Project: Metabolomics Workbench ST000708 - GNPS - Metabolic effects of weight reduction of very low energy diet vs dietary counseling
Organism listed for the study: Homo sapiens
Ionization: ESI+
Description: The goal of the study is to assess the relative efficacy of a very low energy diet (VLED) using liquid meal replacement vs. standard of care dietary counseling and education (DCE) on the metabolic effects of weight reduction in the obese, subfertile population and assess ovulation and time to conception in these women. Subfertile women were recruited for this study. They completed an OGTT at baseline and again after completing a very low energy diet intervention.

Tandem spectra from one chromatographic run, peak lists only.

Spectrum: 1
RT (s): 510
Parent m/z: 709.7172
709.7158 / 100
88.1132 / 25
604.6014 / 16
622.6148 / 4
264.2664 / 3

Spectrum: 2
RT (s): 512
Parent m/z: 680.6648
680.6618 / 100
383.3135 / 79
381.2986 / 47
663.4509 / 44
407.3156 / 39
575.4949 / 37
435.3448 / 24
463.3735 / 17
547.4647 / 17
575.5208 / 16
607.3929 / 14
645.5552 / 12
519.4430 / 11
551.3253 / 11
409.3293 / 11
603.5316 / 10
59.0635 / 9
369.3530 / 9
495.2637 / 8
379.2834 / 5
437.3556 / 5
604.5878 / 5
663.5703 / 5
245.2247 / 5
662.6458 / 4
491.4177 / 4
547.4883 / 4
493.4265 / 4

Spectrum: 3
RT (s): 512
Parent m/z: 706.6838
706.6777 / 100
605.6030 / 14
59.0624 / 13
587.6086 / 5
409.3290 / 5
491.4109 / 4
629.5452 / 4
646.5203 / 2
629.5576 / 2
370.3520 / 2
370.3765 / 2
337.2268 / 2
630.6010 / 2
545.4944 / 1
88.1134 / 1
184.0766 / 1
689.5502 / 1
688.6536 / 1
619.6351 / 1
463.3696 / 1

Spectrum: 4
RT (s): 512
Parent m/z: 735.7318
735.7307 / 100
88.1140 / 23
630.6161 / 17
648.6340 / 6
630.6452 / 5
618.6133 / 3
657.5468 / 2
447.3248 / 2
282.2846 / 2
419.2976 / 2
648.5997 / 1
339.2840 / 1
369.3586 / 1
264.2714 / 1
623.0037 / 1
612.6090 / 1

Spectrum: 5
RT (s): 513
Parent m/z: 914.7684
914.7734 / 100
88.1126 / 5
629.4814 / 5
617.4867 / 3
897.7007 / 3
856.7363 / 3
854.6307 / 1
282.2894 / 1
879.6695 / 1

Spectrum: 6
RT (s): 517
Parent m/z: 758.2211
758.2206 / 100
281.0517 / 27
503.1080 / 21
429.0888 / 15
341.0184 / 13
415.0369 / 9
355.0705 / 9
221.0846 / 6
147.0654 / 3
207.0324 / 3
326.9665 / 3
266.9983 / 2
295.1046 / 1
741.1949 / 1

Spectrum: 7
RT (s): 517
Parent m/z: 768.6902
768.6848 / 100
310.3101 / 28
88.1131 / 16
361.2727 / 12
627.5295 / 8
579.5483 / 3
311.3122 / 3
184.0692 / 3
495.4131 / 2
389.3182 / 2
282.2824 / 2
766.1972 / 1
203.1887 / 1
604.4488 / 1
494.3873 / 1

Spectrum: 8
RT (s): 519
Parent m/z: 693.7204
658.5917 / 100
693.7159 / 74
88.1136 / 32
395.3433 / 14
657.6412 / 12
676.5814 / 12
338.2792 / 12
337.2787 / 11
606.6201 / 11
675.6324 / 10
675.6520 / 10
630.6305 / 10
340.2953 / 9
394.3277 / 9
396.3451 / 8
630.6107 / 8
612.6017 / 6
648.6335 / 5
396.3567 / 5

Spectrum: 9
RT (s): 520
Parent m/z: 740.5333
282.2799 / 100
740.5276 / 65
361.2722 / 54
658.6140 / 37
369.3511 / 11
722.5048 / 10
443.3172 / 4
645.5638 / 4
441.3018 / 4

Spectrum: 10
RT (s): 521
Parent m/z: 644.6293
644.6356 / 100
264.2689 / 18
278.2852 / 8
626.6244 / 5
278.3130 / 2
282.2774 / 1
626.5744 / 1
252.2645 / 1
282.2961 / 1

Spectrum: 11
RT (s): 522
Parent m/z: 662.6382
644.6336 / 100
662.6413 / 27
264.2695 / 26
626.6296 / 14
278.2845 / 12
462.3602 / 4

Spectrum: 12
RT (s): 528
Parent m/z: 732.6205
573.4874 / 100
435.3481 / 74
437.3643 / 69
697.5675 / 47
715.5938 / 46
461.3641 / 35
433.3271 / 34
599.5052 / 28
411.3461 / 27
361.3112 / 27
439.3813 / 20
515.4099 / 19
337.2777 / 18
545.4661 / 16
697.5987 / 14
571.4681 / 14
487.3719 / 14
547.4674 / 12
715.5640 / 11
647.5362 / 11
543.4240 / 9
261.2228 / 9
155.1450 / 8
184.0721 / 6
121.1085 / 6
521.4594 / 6
627.5317 / 5
547.3198 / 5

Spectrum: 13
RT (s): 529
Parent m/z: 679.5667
369.3487 / 100
679.5721 / 26
644.5707 / 17
293.2131 / 11
293.1992 / 10
311.2278 / 5
243.2080 / 4
161.1289 / 4

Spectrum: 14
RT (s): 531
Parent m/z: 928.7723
928.7610 / 100
629.4802 / 22
631.4979 / 15
601.5187 / 10
893.7280 / 8
911.7313 / 6
575.5000 / 5
293.2124 / 4
577.5179 / 3
603.5466 / 2
655.4784 / 1
875.7094 / 1
313.2755 / 1
869.6441 / 1
603.5232 / 1
637.4926 / 1
538.3892 / 1
601.4837 / 1

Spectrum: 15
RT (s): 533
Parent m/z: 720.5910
720.5984 / 100
369.3509 / 90
579.5384 / 17
703.5570 / 13
335.2231 / 10
317.2154 / 6
685.5862 / 6
423.3440 / 5
519.4425 / 4
503.4043 / 4

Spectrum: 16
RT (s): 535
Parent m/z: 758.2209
758.2203 / 100
281.0479 / 16
503.1082 / 13
341.0161 / 8
429.0875 / 8
673.6237 / 8
415.0322 / 6
184.0711 / 5
355.0697 / 5
755.8104 / 3
207.0286 / 3
265.0159 / 2
147.0630 / 1
221.0927 / 1
221.0800 / 1
741.1974 / 1
326.9647 / 1
672.6292 / 1
295.0959 / 1
341.0396 / 1
459.3600 / 1
437.3684 / 1
266.9991 / 1
411.3377 / 1
673.5841 / 1
625.5300 / 1
349.3087 / 1
223.0607 / 1

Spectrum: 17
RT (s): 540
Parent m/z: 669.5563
669.5574 / 100
369.3504 / 63
634.5756 / 15
634.6002 / 6
301.2139 / 5
161.1300 / 3
287.2756 / 3

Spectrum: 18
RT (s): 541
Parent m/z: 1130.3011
1130.2937 / 100
371.0992 / 15
355.0690 / 11
445.1194 / 11
429.0861 / 8
341.0169 / 4
281.0495 / 3
519.1339 / 2
503.1074 / 2
266.9986 / 2
297.0854 / 1

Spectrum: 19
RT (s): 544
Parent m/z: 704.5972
369.3505 / 100
669.5580 / 32
184.0763 / 9
367.3313 / 5
161.1323 / 4

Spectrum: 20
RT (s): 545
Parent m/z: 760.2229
760.2173 / 100
463.3781 / 64
599.5026 / 37
743.6191 / 18
465.3949 / 15
184.0750 / 12
505.1142 / 11
343.0220 / 11
489.3952 / 9
283.0461 / 8
281.0511 / 8
517.4265 / 6
757.7961 / 5
431.0870 / 5
429.0917 / 5
743.6713 / 5
263.2426 / 4
431.1066 / 4
543.4518 / 4
282.0574 / 4
341.0194 / 3
147.0736 / 3
267.0028 / 3
355.0825 / 3
758.2275 / 3
571.4699 / 3
223.0877 / 3

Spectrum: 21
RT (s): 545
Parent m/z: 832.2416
832.2367 / 100
355.0695 / 35
281.0514 / 13
221.0842 / 7
429.0878 / 7
503.1061 / 7
341.0178 / 5
415.0372 / 5
577.1245 / 3
266.9990 / 3
207.0320 / 2
815.2116 / 2
147.0650 / 2
400.9849 / 2

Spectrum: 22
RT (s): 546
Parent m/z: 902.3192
902.3167 / 100
88.1137 / 32
867.7136 / 13
575.5015 / 13
629.4738 / 11
885.7144 / 6
605.4739 / 6
771.6110 / 3
611.4539 / 2
587.4549 / 2
631.4952 / 2
629.5140 / 2
599.5060 / 1
577.5175 / 1
600.4982 / 1

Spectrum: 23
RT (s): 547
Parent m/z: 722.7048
722.7111 / 100
425.3605 / 59
575.5022 / 33
547.4753 / 24
449.3593 / 20
561.4871 / 17
369.3472 / 17
59.0640 / 16
477.3980 / 16
705.5841 / 15
463.3731 / 15
437.3581 / 12
423.3520 / 11
535.4686 / 11
451.3777 / 11
505.4270 / 10
705.5046 / 8
589.5174 / 8
435.3492 / 7
519.4721 / 6
521.4637 / 6
704.6813 / 6
705.6620 / 5
687.5894 / 5
439.3821 / 4
423.3284 / 4
337.2325 / 4
467.4095 / 4

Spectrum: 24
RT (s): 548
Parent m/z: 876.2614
876.2696 / 100
841.7325 / 35
599.4992 / 19
59.0637 / 9
563.4959 / 9
261.2252 / 4
60.0639 / 4
841.6788 / 4
261.2480 / 3
599.4685 / 2
563.5348 / 2

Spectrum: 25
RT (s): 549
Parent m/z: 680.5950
369.3506 / 100
645.5653 / 32
663.4575 / 20
367.3330 / 14
607.3902 / 11
551.3228 / 5
645.5910 / 4
495.2632 / 4

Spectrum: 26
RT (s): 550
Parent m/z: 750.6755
88.1128 / 100
733.6292 / 20
715.6825 / 15
748.2258 / 14
432.3670 / 13
369.3472 / 13
507.4438 / 10
715.5991 / 10
452.3953 / 10
547.4561 / 9
603.5325 / 7
161.1276 / 7
477.3817 / 7
473.3351 / 6
465.3849 / 6
452.3632 / 6
715.5878 / 6
692.8235 / 6
508.7737 / 5
493.4221 / 5
470.3750 / 5
455.3987 / 5
453.3829 / 5
432.3463 / 5

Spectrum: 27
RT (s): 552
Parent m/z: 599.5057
599.5037 / 100
347.1811 / 12
403.2415 / 12
459.2927 / 6
459.3109 / 6
235.0582 / 5
317.2484 / 3
175.1442 / 2
291.1169 / 1
88.1150 / 1
459.3338 / 1

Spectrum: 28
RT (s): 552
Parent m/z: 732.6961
732.6959 / 100
370.3545 / 42
371.3568 / 21
369.3502 / 19
697.5914 / 18
88.1130 / 12
697.5571 / 4
697.6288 / 3
714.6110 / 2
161.1301 / 2

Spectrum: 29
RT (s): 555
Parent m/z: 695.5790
695.5859 / 100
580.5396 / 38
369.3527 / 20
693.3596 / 7
309.2438 / 7
327.2382 / 3
243.2045 / 2
215.1769 / 2
660.5648 / 2
147.1168 / 2

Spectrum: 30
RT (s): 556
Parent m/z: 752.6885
88.1129 / 100
361.2789 / 33
664.6219 / 20
392.3067 / 19
717.6450 / 15
59.0669 / 6
711.5226 / 5
711.5677 / 5

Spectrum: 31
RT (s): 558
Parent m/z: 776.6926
776.6829 / 100
88.1131 / 20
640.6165 / 10
577.5062 / 5
759.6578 / 2
680.6295 / 2
675.6512 / 2
774.1705 / 1
716.5860 / 1
517.4208 / 1
774.2039 / 1
391.2778 / 1
675.6871 / 1

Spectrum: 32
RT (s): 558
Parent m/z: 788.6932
687.5738 / 100
100.1118 / 43
184.0737 / 42
577.5098 / 28
771.6418 / 19
468.4150 / 18
770.7164 / 17
369.3523 / 12
359.1963 / 10
466.3948 / 9
786.1906 / 8
520.4474 / 6
517.4122 / 6
491.3990 / 6
603.5391 / 6
314.2799 / 6
185.0753 / 6
603.5203 / 5
547.4662 / 5
493.4192 / 5
467.3990 / 5
465.3888 / 5
729.5205 / 5
342.1882 / 4
575.5090 / 4

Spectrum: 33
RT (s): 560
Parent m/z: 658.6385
640.6271 / 100
658.6477 / 37
360.3523 / 12

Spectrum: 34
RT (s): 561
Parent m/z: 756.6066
756.6053 / 100
696.5945 / 18
696.5709 / 17
337.2429 / 14
687.5668 / 13
184.0781 / 6
264.2715 / 5
262.2565 / 5
397.2967 / 4
474.4735 / 4
486.9020 / 2
721.6115 / 2
696.3457 / 2
502.4903 / 2
671.6131 / 1
671.6351 / 1
416.3138 / 1
369.3511 / 1

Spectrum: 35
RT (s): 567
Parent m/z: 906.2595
906.2587 / 100
429.0886 / 21
355.0701 / 15
341.0183 / 6
281.0510 / 5
221.0844 / 4
503.1072 / 2
889.2346 / 2
295.1036 / 1
207.0322 / 1
415.0356 / 1
266.9997 / 1
400.9840 / 1

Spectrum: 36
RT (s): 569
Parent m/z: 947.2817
947.2833 / 100
59.0626 / 3
944.2731 / 1
717.5833 / 1
887.1545 / 1

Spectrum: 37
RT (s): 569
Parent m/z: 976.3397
976.3338 / 100
88.1128 / 35
959.7589 / 19
894.6702 / 12
911.4586 / 8
764.4317 / 8
894.7145 / 4
717.5984 / 4
657.4701 / 3
655.5299 / 2

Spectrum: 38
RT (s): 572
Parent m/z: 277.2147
157.0172 / 100
98.9769 / 97
277.2169 / 65
235.1811 / 35
158.0161 / 21
216.9468 / 19
217.0615 / 14
217.0389 / 12
217.0808 / 9
146.1564 / 9
179.1031 / 6
156.9834 / 6

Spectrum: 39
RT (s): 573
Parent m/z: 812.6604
812.6588 / 100
795.6326 / 18
197.0814 / 17
589.5165 / 8
184.0734 / 4
545.4481 / 3
573.4858 / 3
523.4610 / 2
149.1353 / 2
539.4324 / 2
121.1034 / 2
177.1619 / 2
217.1933 / 1
575.4851 / 1
467.3975 / 1
777.6520 / 1
455.2977 / 1
523.5132 / 1
515.4078 / 1
123.1184 / 1
575.5095 / 1
525.4160 / 1
163.1514 / 1
743.6150 / 1
711.5684 / 1
659.4938 / 1
231.1034 / 1
631.4786 / 1

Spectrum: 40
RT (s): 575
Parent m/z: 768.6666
768.6765 / 100
751.6381 / 16
550.4835 / 7
549.4684 / 6
151.0752 / 6
750.7411 / 5
468.4094 / 5
470.4165 / 5
469.4124 / 5
523.4544 / 5
627.5271 / 5
205.1228 / 4
191.1053 / 4
577.5242 / 4
465.3936 / 4
521.4418 / 4
551.4786 / 4
686.5752 / 3
579.5085 / 3
467.3962 / 3
259.2484 / 3
470.4362 / 3
189.1668 / 3
578.5063 / 3
575.5233 / 3
547.4706 / 3
522.4594 / 3
519.4443 / 3

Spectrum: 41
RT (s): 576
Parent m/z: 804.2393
804.2372 / 100
355.0693 / 68
445.1194 / 56
577.5066 / 54
414.2686 / 41
371.0947 / 39
341.0202 / 34
786.6473 / 32
429.0884 / 32
413.2605 / 30
499.6838 / 29
500.6756 / 27
508.4451 / 26
611.8768 / 23
587.4921 / 21
297.0883 / 20
281.0531 / 20
507.4425 / 17
371.1140 / 15
505.3850 / 14
499.6612 / 14
500.6892 / 14
787.6492 / 13
355.0901 / 13
223.0608 / 13
207.0382 / 13
621.4880 / 12
600.5052 / 12

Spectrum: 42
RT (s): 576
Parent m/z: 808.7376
808.7299 / 100
577.5168 / 23
88.1129 / 17
551.5002 / 8
523.4741 / 5
549.4868 / 5
749.5190 / 2
521.4517 / 2
535.4413 / 2
184.0699 / 2
579.5410 / 2
757.5574 / 2
806.1653 / 1
495.4423 / 1
535.4131 / 1
773.6400 / 1
505.3170 / 1
625.4878 / 1

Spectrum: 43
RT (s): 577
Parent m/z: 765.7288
468.4129 / 100
576.5063 / 89
492.4127 / 85
467.4090 / 65
548.4752 / 49
491.4091 / 48
520.4441 / 45
466.3967 / 36
575.5020 / 28
465.3925 / 23
519.4404 / 21
547.4704 / 18
578.5226 / 14
604.5370 / 14
494.4292 / 13
550.4880 / 11
748.6503 / 8
493.4261 / 7
522.4600 / 5
263.2370 / 4

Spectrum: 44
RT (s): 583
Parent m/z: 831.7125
831.7122 / 100
59.0626 / 5
814.7115 / 4
355.0675 / 3
813.7996 / 3
625.5150 / 2
600.4919 / 2
814.6270 / 1
147.0685 / 1
549.4544 / 1
534.4520 / 1
265.2760 / 1

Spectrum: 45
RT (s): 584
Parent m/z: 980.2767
980.2772 / 100
429.0879 / 13
503.1073 / 11
355.0698 / 9
281.0507 / 8
341.0185 / 5
221.0831 / 4
415.0370 / 2
963.2560 / 2
295.1039 / 1
963.7349 / 1
207.0314 / 1
369.1208 / 1
147.0653 / 1
266.9980 / 1
977.1499 / 1

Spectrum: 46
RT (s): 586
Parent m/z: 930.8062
848.6859 / 100
631.5239 / 20
845.6633 / 15
597.4899 / 12
913.7490 / 7
848.6347 / 7
927.7300 / 5
913.8578 / 5
894.7330 / 5
865.5860 / 5
635.4950 / 4
263.2468 / 4
913.8013 / 4

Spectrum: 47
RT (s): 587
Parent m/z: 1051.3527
1051.3640 / 100
88.1133 / 12
991.7213 / 4
847.6579 / 3
998.5223 / 3
998.6740 / 3
848.7122 / 2
847.6940 / 2
329.0212 / 2
89.1178 / 2
184.0712 / 2
1000.7849 / 1

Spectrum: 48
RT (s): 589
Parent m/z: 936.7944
625.5206 / 100
919.7412 / 32
615.5034 / 10
627.5338 / 9
339.2869 / 9
88.1120 / 7
623.4863 / 4
772.6519 / 4

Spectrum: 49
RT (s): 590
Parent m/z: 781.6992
781.6984 / 100
771.6537 / 14
746.6238 / 12
59.0652 / 5
580.5329 / 4
579.5391 / 4
482.4023 / 4
764.6454 / 3
476.3317 / 3
509.4785 / 2
722.4774 / 2
725.5973 / 2
522.4557 / 2
507.4426 / 2
578.5385 / 2
535.4585 / 1
508.4348 / 1
223.0480 / 1
579.5686 / 1
563.4907 / 1
746.6547 / 1
598.4794 / 1
580.5684 / 1
224.0521 / 1
482.4597 / 1
480.4127 / 1
474.3284 / 1
184.0646 / 1

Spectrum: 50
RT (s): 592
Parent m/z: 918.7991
599.5048 / 100
597.4895 / 81
901.7302 / 60
621.4900 / 59
623.5064 / 38
337.2743 / 17
619.5185 / 15
573.4899 / 14
617.5145 / 8
285.2216 / 6
883.7238 / 6
647.5007 / 6
287.2379 / 5
605.5508 / 5
335.2607 / 4

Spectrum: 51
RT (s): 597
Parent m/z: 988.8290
988.8401 / 100
824.6794 / 10
88.1134 / 9
907.5402 / 5
603.5565 / 3
824.6365 / 3
971.6671 / 2
928.6647 / 2
823.6487 / 2
953.6111 / 1
903.7200 / 1
